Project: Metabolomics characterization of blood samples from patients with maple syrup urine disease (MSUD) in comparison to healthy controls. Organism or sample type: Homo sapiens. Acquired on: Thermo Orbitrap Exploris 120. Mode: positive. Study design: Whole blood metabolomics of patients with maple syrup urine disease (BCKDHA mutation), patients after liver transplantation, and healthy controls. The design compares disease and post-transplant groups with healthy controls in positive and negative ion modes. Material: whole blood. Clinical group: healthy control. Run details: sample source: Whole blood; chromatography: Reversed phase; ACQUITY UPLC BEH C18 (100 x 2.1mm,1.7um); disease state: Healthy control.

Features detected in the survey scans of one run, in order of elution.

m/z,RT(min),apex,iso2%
427.0951,0.61,8.9e5,-
219.0976,0.61,8.4e5,-
214.0512,0.61,8.2e5,-
650.1022,0.61,6.8e5,-
674.0771,0.61,3.2e5,-
214.1186,0.61,2.6e5,-
392.9676,0.61,2.5e5,-
187.1078,0.61,2.4e5,-
261.1807,0.61,2.3e5,-
113.0235,0.61,2.2e5,-
224.1128,0.61,2.1e5,-
111.0443,0.61,1.9e5,-
515.2197,0.61,1.9e5,-
575.0979,0.61,1.9e5,-
218.0790,0.61,1.6e5,-
394.9832,0.61,1.3e6,25
247.0926,0.61,9.8e5,-
134.0271,0.61,7.5e5,-
250.1115,0.61,5.6e5,-
131.0897,0.61,5.0e5,-
182.1023,0.61,3.7e5,-
369.3516,0.61,3.2e5,-
676.2411,0.61,3.0e5,-
941.1910,0.61,2.2e5,-
73.0648,0.61,2.2e5,-
702.0110,0.61,2.0e5,-
361.0074,0.61,1.6e5,-
186.1059,0.62,5.2e5,-
232.0915,0.62,4.8e5,-
73.2741,0.62,3.9e5,-
276.1188,0.62,2.5e5,-
640.1062,0.62,2.3e5,-
361.1653,0.62,2.0e5,-
651.0983,0.62,1.3e6,-
384.1498,0.62,4.2e5,-
170.0964,0.62,2.5e5,-
943.1898,0.62,2.4e5,-
88.0839,0.62,1.9e5,-
71.9006,0.62,1.7e5,-
620.2400,0.62,1.6e5,-
188.1155,0.62,4.1e5,-
219.1703,0.62,3.3e5,-
641.1086,0.62,2.9e5,-
608.0893,0.62,2.5e5,-
642.1076,0.62,2.4e5,-
523.2070,0.62,2.0e5,-
584.1001,0.62,2.0e5,-
229.1295,0.62,1.7e5,-
247.1400,0.62,1.7e5,-
179.6300,0.63,8.6e5,-
84.0809,0.63,6.0e5,-
522.1869,0.63,2.2e5,-
797.2673,0.63,1.5e6,-
231.0992,0.63,8.9e5,-
119.0163,0.63,5.9e5,-
146.1062,0.63,5.8e5,-
231.6008,0.63,5.8e5,-
331.0454,0.63,5.6e5,-
238.0381,0.63,2.6e5,-
190.1186,0.63,2.2e5,-
210.0431,0.63,2.1e5,-
356.0149,0.64,9.4e5,-
487.1658,0.64,3.0e5,-
462.1946,0.64,2.8e5,-
146.1086,0.64,2.7e5,-
603.1537,0.64,2.1e5,-
274.0921,0.64,1.4e6,-
244.1114,0.64,9.3e5,-
274.1030,0.64,5.5e5,-
315.0678,0.64,3.2e5,-
623.1358,0.64,2.6e5,-
131.0816,0.64,2.5e5,-
292.1033,0.64,2.1e5,-
283.2631,0.64,1.9e5,-
325.1130,0.65,7.9e5,-
522.2035,0.65,7.4e5,-
175.0313,0.65,5.0e5,-
543.1326,0.65,4.0e5,-
229.0880,0.65,3.3e5,-
527.1589,0.65,3.3e5,-
329.1596,0.65,2.9e5,-
277.0684,0.65,2.4e5,-
505.1764,0.65,2.2e5,-
136.0427,0.65,2.1e5,-
306.1300,0.65,1.7e5,-
607.1716,0.65,1.6e5,-
432.0762,0.65,1.6e5,-
175.1077,0.65,1.6e6,-
293.1180,0.65,1.0e6,-
179.6300,0.65,7.3e5,-
74.0964,0.65,6.8e5,-
294.1129,0.65,4.3e5,-
723.1639,0.65,3.3e5,-
145.1082,0.65,2.3e5,-
144.1091,0.65,1.9e5,-
171.0764,0.66,6.8e5,-
101.0963,0.66,5.6e5,-
308.0647,0.66,4.2e5,-
263.0525,0.66,1.6e5,-
431.0728,0.66,1.3e6,-
141.0659,0.66,2.6e5,-
782.0417,0.66,1.6e5,-
246.0908,0.66,1.0e6,-
173.0921,0.66,4.7e5,-
320.1819,0.66,3.3e5,-
308.0911,0.66,3.1e5,-
198.0874,0.66,3.0e5,-
237.1577,0.66,2.7e5,-
344.0659,0.67,1.3e6,-
201.0159,0.67,6.8e5,-
765.2101,0.67,2.8e5,-
300.1009,0.67,2.3e5,-
334.1611,0.67,2.2e5,-
276.0829,0.67,1.9e5,-
132.0655,0.67,3.8e5,-
237.0634,0.67,3.1e5,-
292.1149,0.67,1.9e5,-
177.0506,0.68,4.6e5,-
362.0765,0.68,4.3e5,-
379.5406,0.68,3.2e5,-
69.0698,0.68,1.9e5,-
112.0507,0.68,5.7e5,-
855.0665,0.68,2.6e5,-
139.0424,0.69,4.6e5,-
430.0413,0.69,4.0e5,-
465.9926,0.69,4.0e5,-
773.0392,0.69,2.7e5,-
598.0353,0.69,2.3e5,-
853.1730,0.69,2.2e5,-
257.2476,0.69,1.7e5,-
185.1284,0.69,1.6e6,-
206.1023,0.69,1.2e6,-
179.6301,0.69,6.9e5,-
164.0375,0.69,2.4e5,-
188.0916,0.69,1.9e5,-
174.1124,0.69,1.6e5,-
450.0189,0.70,3.7e5,-
216.1524,0.70,2.9e5,-
128.0707,0.70,2.7e5,-
959.3209,0.70,2.2e5,-
249.1445,0.70,9.1e5,-
187.1441,0.70,6.8e5,-
852.1698,0.70,6.3e5,-
448.2905,0.70,3.9e5,-
157.0108,0.70,2.0e5,-
526.9540,0.70,1.9e5,-
445.5619,0.70,1.7e5,-
223.0637,0.71,9.2e5,-
74.0964,0.71,6.8e5,-
246.1084,0.71,2.4e5,-
287.0872,0.71,2.4e5,-
577.9670,0.71,2.0e5,-
320.1093,0.71,1.9e5,-
263.1239,0.71,1.8e5,-
188.1280,0.71,1.3e6,-
101.0963,0.71,5.6e5,-
262.1033,0.71,3.0e5,-
348.0703,0.71,2.5e5,-
293.1273,0.71,2.5e5,-
297.0827,0.71,2.0e5,-
118.1228,0.71,8.7e5,-
216.1231,0.71,6.0e5,-
582.0610,0.71,2.8e5,-
210.0874,0.71,1.6e5,-
231.0975,0.72,9.1e5,-
549.9721,0.72,2.4e5,-
223.6341,0.72,6.3e5,-
185.6300,0.72,5.5e5,-
148.0427,0.72,3.0e5,-
224.0632,0.73,1.8e5,-
242.1135,0.73,4.2e5,-
200.1281,0.73,3.5e5,-
606.0847,0.73,3.4e5,-
367.9915,0.73,2.7e5,-
190.1074,0.73,2.5e5,-
203.1026,0.73,2.3e5,-
294.1114,0.73,2.1e5,-
351.1509,0.73,2.0e5,-
205.1547,0.73,1.9e5,-
187.1077,0.74,4.6e5,-
335.0637,0.74,4.5e5,-
684.2559,0.74,4.2e5,-
689.2116,0.74,2.0e5,-
443.9862,0.74,2.0e5,-
293.1461,0.74,1.9e5,-
294.0901,0.74,1.8e5,-
667.2296,0.74,4.9e5,-
649.2191,0.74,4.2e5,-
256.1042,0.74,3.9e5,-
341.0036,0.74,3.7e5,-
204.0863,0.74,1.9e5,-
445.1565,0.74,1.9e5,-
227.6422,0.74,1.6e5,-
259.0925,0.75,6.8e5,-
205.0819,0.75,6.5e5,-
148.0605,0.75,4.1e5,-
73.0284,0.75,2.6e5,-
210.0708,0.75,3.0e5,-
84.9598,0.75,2.9e5,-
204.0878,0.75,2.4e5,-
192.0325,0.75,1.2e6,-
229.1183,0.75,8.8e5,-
466.1351,0.75,5.6e5,-
143.0815,0.75,3.5e5,-
245.1133,0.75,3.3e5,-
297.1080,0.75,2.5e5,-
102.9705,0.76,2.7e5,-
293.1331,0.76,2.6e5,-
174.0874,0.76,2.4e5,-
432.0570,0.76,2.1e5,-
187.0713,0.76,1.7e5,-
508.0031,0.76,9.7e5,-
74.0964,0.76,7.1e5,-
189.1233,0.76,4.2e5,-
248.1129,0.76,4.1e5,-
195.4361,0.76,3.3e5,-
292.6516,0.76,2.3e5,-
194.0481,0.76,1.9e5,-
277.1031,0.77,1.5e6,-
136.0619,0.77,1.8e5,-
260.0447,0.77,1.7e5,-
125.9864,0.77,1.6e5,-
267.9701,0.77,1.6e5,-
601.7188,0.77,1.6e5,-
322.9928,0.77,5.3e5,-
101.0599,0.78,4.4e5,-
171.1492,0.78,2.5e5,-
474.1039,0.78,5.0e5,-
174.0761,0.78,4.4e5,-
304.9221,0.78,2.4e5,-
148.9758,0.78,2.1e5,-
578.9255,0.78,1.9e5,-
784.3085,0.78,1.8e5,-
276.1190,0.79,5.1e5,-
180.0325,0.79,4.1e5,-
232.0815,0.79,1.9e5,-
294.1119,0.79,1.7e5,-
318.1295,0.79,1.0e6,-
201.1234,0.79,2.5e5,-
293.1210,0.79,2.3e5,-
180.0690,0.79,1.6e5,-
384.0455,0.80,1.4e6,-
273.6535,0.80,3.8e5,-
347.0177,0.80,2.9e5,-
260.1494,0.80,2.2e5,-
499.0655,0.80,2.1e5,-
291.0973,0.80,1.7e6,-
173.0669,0.80,1.4e6,-
463.0886,0.80,1.4e6,-
200.1281,0.80,6.2e5,-
458.0824,0.80,4.6e5,-
580.1678,0.80,4.3e5,-
581.1875,0.80,4.1e5,-
140.0683,0.80,2.9e5,-
566.1940,0.80,2.8e5,-
288.9490,0.80,2.5e5,-
230.1500,0.80,1.7e5,-
235.1653,0.80,1.6e5,-
191.0485,0.80,1.5e6,-
146.1176,0.80,9.9e5,-
290.1349,0.80,9.8e5,-
206.6535,0.80,9.7e5,-
520.3119,0.80,6.0e5,-
606.9203,0.80,5.0e5,-
216.1230,0.80,3.2e5,-
145.0608,0.80,2.4e5,-
625.0828,0.80,2.3e5,-
282.6296,0.80,2.2e5,-
409.1818,0.80,1.8e5,-
378.1150,0.80,1.8e5,-
207.0434,0.80,1.8e5,-
435.1360,0.80,1.7e5,-
159.9692,0.80,1.6e5,-
365.8835,0.80,1.6e5,-
324.1223,0.80,1.6e5,-
162.0761,0.81,1.1e6,-
181.0529,0.81,9.6e5,-
298.1317,0.81,9.4e5,-
178.0862,0.81,8.2e5,-
231.0976,0.81,6.6e5,-
542.0688,0.81,2.8e5,-
76.0393,0.81,1.8e5,-
260.1241,0.81,1.7e6,-
642.1492,0.81,7.2e5,-
190.1074,0.81,5.8e5,-
191.0775,0.81,2.6e5,-
236.1680,0.81,2.5e5,-
521.1143,0.81,2.5e5,-
231.1339,0.81,2.3e5,-
146.0924,0.81,2.0e5,-
829.2828,0.81,2.0e5,-
444.2079,0.81,1.6e5,-
362.1561,0.81,1.6e5,-
188.1281,0.82,1.6e6,-
373.0468,0.82,1.5e6,-
245.0768,0.82,1.4e6,-
371.0363,0.82,1.4e6,-
157.0971,0.82,1.4e6,-
387.0102,0.82,9.9e5,-
288.1555,0.82,9.9e5,-
243.0637,0.82,8.6e5,-
189.0870,0.82,7.9e5,-
217.1295,0.82,4.0e5,-
776.0842,0.82,3.2e5,-
292.1507,0.82,2.8e5,-
270.0736,0.82,2.4e5,-
135.0841,0.82,2.1e5,-
269.1610,0.82,2.1e5,-
832.1643,0.82,2.1e5,-
478.1337,0.82,2.0e5,-
293.1335,0.82,1.9e5,-
381.0898,0.82,1.7e5,-
233.1132,0.82,1.7e6,-
355.1134,0.82,1.4e6,-
452.1333,0.82,5.8e5,-
269.1245,0.82,5.2e5,-
267.0777,0.82,4.7e5,-
217.1547,0.82,4.2e5,-
115.0504,0.82,3.7e5,-
243.5598,0.82,3.7e5,-
209.0556,0.82,3.7e5,-
77.5677,0.82,3.4e5,-
256.0945,0.82,3.4e5,-
590.0898,0.82,3.3e5,-
487.1498,0.82,3.0e5,-
260.0970,0.82,3.0e5,-
332.0912,0.82,3.0e5,-
719.0844,0.82,2.9e5,-
496.1441,0.82,2.4e5,-
324.0590,0.82,2.2e5,-
368.1119,0.82,2.1e5,-
275.0874,0.82,2.1e5,-
521.3153,0.82,2.0e5,-
495.0059,0.82,1.9e5,-
716.0743,0.82,1.8e5,-
401.1666,0.82,1.8e5,-
192.9642,0.82,1.8e5,-
856.0505,0.82,1.7e5,-
219.0975,0.82,1.7e5,-
332.1450,0.82,1.6e5,-
77.4562,0.83,1.7e6,-
233.0669,0.83,1.7e6,-
223.6340,0.83,1.2e6,-
202.1437,0.83,1.2e6,13
158.1175,0.83,1.1e6,-
484.2766,0.83,6.8e5,-
239.0201,0.83,6.7e5,-
170.0326,0.83,6.6e5,-
87.2640,0.83,5.4e5,-
139.0503,0.83,5.1e5,-
454.9842,0.83,5.0e5,-
219.1339,0.83,4.9e5,-
189.7956,0.83,4.2e5,-
229.6340,0.83,3.8e5,-
629.0083,0.83,3.8e5,-
444.0314,0.83,3.7e5,-
695.0601,0.83,3.2e5,-
230.1135,0.83,2.5e5,-
237.0281,0.83,2.3e5,-
412.0415,0.83,2.3e5,-
249.1449,0.83,2.1e5,-
565.5418,0.83,1.7e5,-
246.1449,0.83,1.7e5,-
97.0290,0.83,1.7e5,-
133.0496,0.83,1.7e5,-
185.0305,0.83,1.6e6,-
293.0877,0.83,1.5e6,-
615.0138,0.83,1.4e6,-
350.1015,0.83,8.4e5,-
193.0019,0.83,6.2e5,-
86.0965,0.83,6.2e5,-
97.0277,0.83,5.6e5,-
368.0273,0.83,5.0e5,-
337.0637,0.83,4.8e5,-
689.0505,0.83,3.5e5,-
173.0920,0.83,3.5e5,-
159.0138,0.83,3.1e5,-
735.0510,0.83,2.7e5,-
519.0527,0.83,2.6e5,-
364.0655,0.83,2.6e5,-
446.1090,0.83,2.2e5,-
363.5395,0.83,2.2e5,-
284.1897,0.83,2.1e5,-
226.0822,0.83,2.0e5,-
219.0175,0.83,1.7e5,-
177.0244,0.84,4.4e5,-
276.0829,0.84,4.4e5,-
555.0302,0.84,3.0e5,-
300.0841,0.84,3.0e5,-
121.0650,0.84,2.8e5,-
100.0759,0.84,2.6e5,-
187.9851,0.84,2.2e5,-
724.0611,0.84,1.6e5,-
694.0566,0.84,1.2e6,-
174.9913,0.84,7.5e5,-
128.0231,0.84,4.2e5,-
90.5259,0.84,1.9e5,-
142.0247,0.84,1.9e5,-
651.9496,0.84,1.7e5,-
119.0178,0.84,6.4e5,-
